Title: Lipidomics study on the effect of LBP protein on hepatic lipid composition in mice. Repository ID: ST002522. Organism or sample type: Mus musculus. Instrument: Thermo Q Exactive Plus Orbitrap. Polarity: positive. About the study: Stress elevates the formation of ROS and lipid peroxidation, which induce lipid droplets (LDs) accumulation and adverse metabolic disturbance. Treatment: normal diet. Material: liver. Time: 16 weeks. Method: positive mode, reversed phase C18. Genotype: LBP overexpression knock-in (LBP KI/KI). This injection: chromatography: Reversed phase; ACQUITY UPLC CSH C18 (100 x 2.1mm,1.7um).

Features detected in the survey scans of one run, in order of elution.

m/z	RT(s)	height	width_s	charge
880.8371	529	1.9e5	11	-
231.1236	529	1.8e5	12	-
307.1912	529	1.7e5	11	-
297.2071	529	1.7e5	9	-
344.2806	529	1.6e5	8	-
345.2646	529	1.6e5	11	-
329.2697	529	1.5e5	9	-
302.2335	529	1.4e5	9	-
223.1334	529	1.2e5	9	-
551.5049	529	1.2e5	8	-
255.1962	529	1.1e5	9	-
251.1650	529	8.4e4	9	-
794.5735	531	1.3e6	8	1
752.5259	531	1.3e6	7	1
792.5938	531	5.6e5	5	1
516.4282	531	2.3e5	12	-
824.7747	531	2.1e5	8	-
390.3227	531	1.9e5	11	-
373.2962	531	1.9e5	11	-
243.1600	531	1.6e5	11	-
526.4335	531	1.6e5	9	-
237.1857	531	1.4e5	12	-
482.4072	531	1.2e5	11	-
279.1964	531	1.1e5	9	-
330.3011	531	1.0e5	8	-
202.1082	531	9.5e4	9	-
283.1547	531	8.0e4	8	-
1672.0848	532	7.5e5	5	1
209.1333	532	4.9e5	5	-
760.5588	532	3.8e5	5	-
862.5613	532	3.0e5	9	-
209.1396	532	2.9e5	7	-
209.3841	532	2.7e5	5	-
419.3173	532	2.5e5	11	-
235.2065	532	2.4e5	12	-
812.5450	532	2.2e5	8	-
243.1237	532	2.0e5	11	-
358.3690	532	1.7e5	11	-
937.6672	532	1.7e5	5	-
341.2335	532	1.7e5	11	-
265.2171	532	1.7e5	11	-
575.5052	532	1.6e5	5	-
546.4021	532	1.6e5	11	-
327.2176	532	1.6e5	9	-
255.1599	532	1.3e5	11	-
247.1701	532	1.2e5	8	-
249.2223	532	1.2e5	9	-
232.1177	532	1.2e5	8	-
237.1496	532	1.1e5	7	-
629.5567	532	9.5e4	8	-
532.3863	532	8.9e4	9	-
880.5114	533	1.7e6	8	1
874.4950	533	5.9e5	7	1
814.5393	533	5.6e5	9	1
902.4927	533	5.4e5	7	1
288.9230	533	4.3e5	11	-
896.4774	533	3.6e5	5	1
226.9523	533	2.4e5	11	-
220.9354	533	2.3e5	9	-
890.4678	533	2.2e5	5	1
912.4487	533	1.8e5	5	-
615.5379	533	1.8e5	6	-
283.2277	533	1.7e5	9	-
970.4806	533	1.5e5	5	-
271.1912	533	1.5e5	11	-
225.1495	533	1.2e5	9	-
229.1080	533	1.1e5	8	-
329.0061	533	1.1e5	11	-
237.2221	533	9.9e4	8	-
365.1067	535	2.7e5	11	-
268.1997	535	8.6e4	8	-
410.4373	536	2.2e5	6	-
702.5093	536	1.7e5	6	-
612.5596	536	1.4e5	11	-
858.6015	538	1.6e6	9	1
822.5276	538	1.1e6	4	-
286.2388	538	4.4e5	193	-
279.0944	538	3.5e5	15	-
685.2078	538	3.4e5	14	-
330.2647	538	2.4e5	14	-
911.5557	539	8.8e5	12	-
1569.0712	539	8.4e5	8	-
826.6096	540	1.4e6	8	1
782.9873	540	1.3e6	8	-
794.0636	540	1.1e6	6	-
1674.0677	540	7.5e5	8	-
729.5924	540	7.0e5	5	-
245.1392	540	5.0e5	41	-
796.5882	541	1.3e6	9	-
277.2174	541	9.8e5	1022	-
226.1513	541	9.3e5	5	-
518.4069	541	9.2e5	10	-
226.1451	541	9.1e5	6	-
818.5690	541	6.3e5	9	-
227.1286	541	4.1e5	42	-
280.1631	541	3.9e5	10	-
301.5494	543	1.5e6	9	-
841.6220	543	7.1e5	10	-
1691.1097	543	6.8e5	6	-
217.1077	543	5.1e5	10	-
488.3961	543	5.0e5	27	-
256.2643	543	4.0e5	22	-
1572.1034	544	1.4e6	7	1
930.6100	544	1.2e6	7	-
202.1494	544	1.0e6	8	-
925.5171	544	7.9e5	9	-
202.3946	544	6.6e5	9	-
202.1436	545	1.3e6	9	-
924.2734	545	1.1e6	5	-
925.2748	545	1.0e6	4	-
926.2726	545	9.9e5	4	-
931.5304	545	6.3e5	5	-
872.5421	545	5.8e5	5	-
293.2122	545	5.6e5	155	-
828.5538	548	3.6e5	5	-
390.3230	548	2.3e5	5	-
806.0635	549	5.1e5	5	-
686.2057	549	2.6e5	5	-
885.5508	550	1.5e6	7	1
749.5367	550	7.3e5	8	-
282.2798	550	3.4e5	6	-
1566.1516	552	1.5e6	8	1
802.6092	552	9.5e5	13	-
296.2313	552	4.8e5	61	-
842.5249	553	1.3e6	9	1
777.5455	553	1.1e6	6	2
280.2363	553	3.2e5	61	-
838.5597	554	1.7e6	6	1
1527.1220	554	1.3e6	9	2
1198.3075	554	9.5e5	6	2
311.2228	554	8.7e5	47	-
398.7633	554	8.2e5	9	-
836.6063	554	7.2e5	12	-
1593.0930	554	6.3e5	8	-
279.0944	554	6.2e5	64	-
793.5602	557	1.7e6	5	2
1564.1307	557	1.1e6	7	1
842.5700	557	9.7e5	5	-
286.2388	557	5.5e5	478	-
313.2386	557	5.5e5	460	-
700.5756	557	3.8e5	5	-
874.5584	558	1.2e6	5	1
712.4935	558	5.1e5	5	-
727.5756	558	4.7e5	5	-
301.5490	558	4.5e5	4	-
1524.1034	559	1.2e6	4	1
1546.0859	559	1.0e6	5	1
1498.0897	559	8.6e5	5	1
722.5589	559	5.7e5	5	-
1568.0662	559	3.8e5	5	-
1502.0229	561	1.5e6	5	1
1194.8254	561	1.2e6	8	1
599.5065	561	7.7e5	7	-
841.6463	561	7.1e5	5	1
1520.0733	561	5.9e5	5	1
1524.0060	561	4.3e5	5	-
824.4774	561	3.3e5	7	-
1553.0649	561	2.9e5	5	-
536.1678	561	2.8e5	50	-
1570.0801	561	2.5e5	5	-
329.2334	561	2.3e5	35	-
329.2697	561	2.0e5	18	-
537.1687	561	1.8e5	18	-
516.4279	561	1.7e5	46	-
223.1338	561	1.3e5	42	-
330.3017	561	1.2e5	7	-
230.1478	561	1.1e5	11	-
778.4803	562	9.9e5	7	1
1506.0578	562	7.0e5	7	1
1222.8519	562	5.9e5	5	-
1528.0408	562	5.6e5	5	1
852.4773	562	4.3e5	7	1
846.4606	562	3.7e5	7	1
1199.7793	562	3.1e5	7	-
686.2051	562	2.9e5	50	-
754.5409	562	2.7e5	9	1
282.2802	562	2.6e5	49	-
880.8345	562	2.1e5	12	-
1551.0253	562	1.8e5	7	-
800.4641	562	1.8e5	5	-
241.2172	562	1.6e5	47	-
371.2807	562	1.5e5	47	-
909.5503	562	1.5e5	9	-
302.2337	562	1.5e5	47	-
271.1551	562	1.4e5	8	-
284.2958	562	1.4e5	21	-
235.1706	562	1.4e5	8	-
228.2332	562	1.3e5	43	-
221.1546	562	1.3e5	43	-
828.5554	563	3.2e5	15	-
826.5999	563	1.9e5	7	-
519.4108	563	1.7e5	45	-
281.1758	563	1.4e5	45	-
438.3808	563	1.3e5	46	-
316.2494	563	1.2e5	20	-
430.3822	565	7.1e5	7	-
856.5867	565	5.6e5	7	1
878.4925	565	4.4e5	5	1
850.4947	565	2.3e5	7	-
856.5090	565	1.9e5	11	-
806.0655	565	1.7e5	5	-
288.2544	565	1.2e5	41	-
273.1344	565	1.1e5	27	-
538.1661	565	1.0e5	14	-
810.5038	566	1.6e6	8	1
846.5448	566	8.5e5	9	1
1532.0740	566	5.2e5	5	1
804.4958	566	4.7e5	8	1
274.2751	566	3.5e5	49	-
625.5220	566	3.4e5	7	-
1554.0591	566	3.3e5	7	1
898.5589	566	3.1e5	7	1
872.4758	566	2.7e5	5	1
779.5456	566	1.7e5	5	-
255.1965	566	1.4e5	42	-
233.1909	566	1.2e5	7	-
818.6098	567	1.3e6	7	1
717.5930	567	6.6e5	7	1
930.6108	567	6.1e5	7	1
202.1439	567	3.7e5	9	-
365.1068	567	3.5e5	32	-
653.5537	567	3.4e5	5	-
739.5760	567	2.3e5	5	-
852.6220	567	2.2e5	5	-
202.1496	567	2.1e5	8	-
851.5658	567	1.8e5	12	1
202.3947	567	1.7e5	8	-
1597.1044	567	1.6e5	7	-
297.2073	567	8.5e4	8	-
876.8046	569	1.5e6	8	-
874.7891	569	9.6e5	8	-
933.5477	569	9.2e5	5	1
934.6411	569	6.4e5	7	1
927.5334	569	3.8e5	5	1
243.1238	569	1.9e5	47	-
228.1060	569	1.8e5	34	-
257.1393	569	1.6e5	47	-
1572.1034	569	1.6e5	11	1
1594.0824	569	1.3e5	8	1
295.1915	569	1.2e5	46	-
656.5858	569	9.0e4	19	-
843.6370	570	7.0e5	8	1
792.5545	570	6.6e5	14	1
828.6255	570	5.6e5	7	1
819.0713	570	3.7e5	7	1
301.5462	570	3.1e5	9	-
300.1457	570	3.1e5	49	-
904.5388	570	2.6e5	8	-
837.6104	570	2.4e5	9	-
1550.1235	570	2.0e5	9	1
241.1444	570	1.9e5	37	-
860.6187	570	1.8e5	7	-
829.5587	570	1.7e5	23	-
211.1337	570	1.7e5	24	-
327.2179	570	1.5e5	46	-
225.1131	570	1.2e5	16	-
530.4440	570	1.1e5	22	-
1568.1697	571	1.6e6	5	1
807.0718	571	1.5e6	5	-
1500.1060	571	1.1e6	5	1
1590.1505	571	8.8e5	5	1
868.5404	571	6.1e5	7	1
891.5468	571	4.7e5	7	1
942.5464	571	4.0e5	7	1
884.5149	571	3.5e5	8	1
201.6392	571	3.3e5	8	-
864.5288	571	3.2e5	8	-
411.7712	571	3.1e5	7	-
201.6450	571	2.6e5	7	-
926.5192	571	2.2e5	8	-
201.8903	571	1.9e5	7	-
269.1758	571	1.9e5	45	-
285.2435	571	1.8e5	47	-
343.2493	571	1.4e5	43	-
952.5022	571	1.4e5	5	-
239.1651	571	1.3e5	38	-
209.1181	571	1.3e5	42	-
544.4231	571	1.2e5	42	-
207.1389	571	1.2e5	46	-
307.2278	571	1.0e5	12	-
1522.0886	573	8.8e5	5	1
770.5127	573	8.0e5	7	1
575.5056	573	7.2e5	7	1
1432.0437	573	6.5e5	5	-
1544.0693	573	6.0e5	5	1
788.5535	573	4.9e5	7	1
213.1130	573	2.4e5	49	-
489.4003	573	2.2e5	7	-
800.4785	573	2.1e5	6	-
838.4328	573	2.1e5	6	-
369.2649	573	2.0e5	46	-
265.1808	573	1.9e5	49	-
600.5227	573	1.8e5	39	-
329.0064	573	1.4e5	20	-
345.2647	573	1.4e5	18	-
351.2544	573	1.3e5	38	-
754.6232	573	1.2e5	14	-
550.8770	573	1.2e5	16	-
355.2495	573	1.2e5	26	-
760.4898	574	1.5e6	7	1
769.5583	574	1.3e6	8	1
817.6456	574	4.6e5	7	-
754.4800	574	4.0e5	7	-
828.4771	574	3.4e5	8	-
692.5623	574	2.2e5	6	-
312.2542	574	1.6e5	41	-
338.3428	574	1.4e5	12	-
298.2749	574	1.4e5	11	-
255.1236	574	1.0e5	37	-
225.2222	574	1.0e5	15	-
394.3542	574	9.5e4	19	-
918.6105	576	8.2e5	7	1
641.5540	576	5.5e5	6	1
1454.8786	576	4.8e5	7	1
923.5659	576	4.4e5	6	1
901.5810	576	4.2e5	7	1
793.5980	576	2.6e5	7	-
778.5418	577	1.6e6	7	1
848.5599	577	5.4e5	8	1
1476.8610	577	4.7e5	7	1
900.5738	577	3.4e5	7	-
800.5235	577	3.4e5	5	1
886.5583	577	2.2e5	5	-
202.6478	577	1.6e5	7	-
243.0204	577	9.9e4	38	-
786.5060	578	1.4e6	7	1
794.5701	578	1.4e6	8	-
774.5471	578	1.2e6	7	1
756.5574	578	8.3e5	5	-
904.5944	578	8.0e5	5	1
627.5386	578	6.8e5	5	-
822.6043	578	6.2e5	7	1
881.7609	578	5.9e5	5	-
838.5623	578	5.8e5	8	-
577.5209	578	4.4e5	7	-
1428.8637	578	4.1e5	5	1
887.5656	578	3.4e5	5	-
601.5233	578	3.3e5	7	-
1450.8446	578	3.1e5	5	1
551.5059	578	2.2e5	7	-
354.3379	578	1.7e5	46	-
860.5443	578	1.7e5	8	-
358.3693	578	1.6e5	46	-
922.4813	578	1.6e5	7	-
844.5864	578	1.5e5	5	-
758.2259	578	1.4e5	30	-
253.1808	578	1.3e5	38	-
344.2808	578	1.2e5	27	-
909.5498	578	1.1e5	12	-
268.1999	578	1.1e5	45	-
884.4726	578	1.0e5	7	-
488.3609	578	1.0e5	27	-
840.5691	578	9.7e4	11	-
269.1389	578	8.9e4	12	-
344.2296	578	8.4e4	12	-
814.5637	580	1.3e6	9	1
854.4924	580	3.5e5	7	1
848.4775	580	2.5e5	5	-
780.4953	580	2.1e5	7	-
826.4951	580	1.8e5	7	-
864.4483	580	1.3e5	7	-
232.1172	580	1.2e5	15	-
283.1549	580	8.4e4	14	-
228.2697	580	7.5e4	8	-
556.4443	580	7.3e4	11	-
480.5527	581	8.0e5	7	1
271.1551	581	1.0e5	16	-
711.4995	582	5.6e5	6	1
706.5443	582	2.9e5	6	1
727.4737	582	2.2e5	6	-
858.5285	582	2.1e5	12	1
718.5778	582	1.7e5	12	-
546.4888	582	1.2e5	6	-
356.9107	582	1.2e5	23	-
611.4681	582	9.5e4	6	-
295.9578	582	7.8e4	11	-
790.5765	584	5.7e5	7	1
288.9232	584	4.8e5	15	-
872.4776	584	1.0e5	6	-
372.8836	584	7.9e4	7	-
810.5067	585	6.1e5	10	1
661.4841	585	6.0e5	7	1
750.5467	585	6.0e5	6	1
754.5422	585	4.0e5	7	-
742.5778	585	3.5e5	7	1
226.9525	585	3.2e5	29	-
656.5285	585	3.0e5	7	1
677.4580	585	2.3e5	7	-
772.5280	585	1.3e5	7	-
371.3169	585	9.1e4	14	-
946.4822	585	8.0e4	7	-
788.5225	586	1.6e6	8	1
637.4837	586	5.0e5	10	1
632.5285	586	3.3e5	7	-
826.5619	586	2.2e5	12	1
220.9355	586	2.2e5	38	-
878.4932	586	1.8e5	8	1
848.5462	586	1.3e5	14	-
413.2679	586	1.1e5	12	-
239.2017	586	7.9e4	7	-
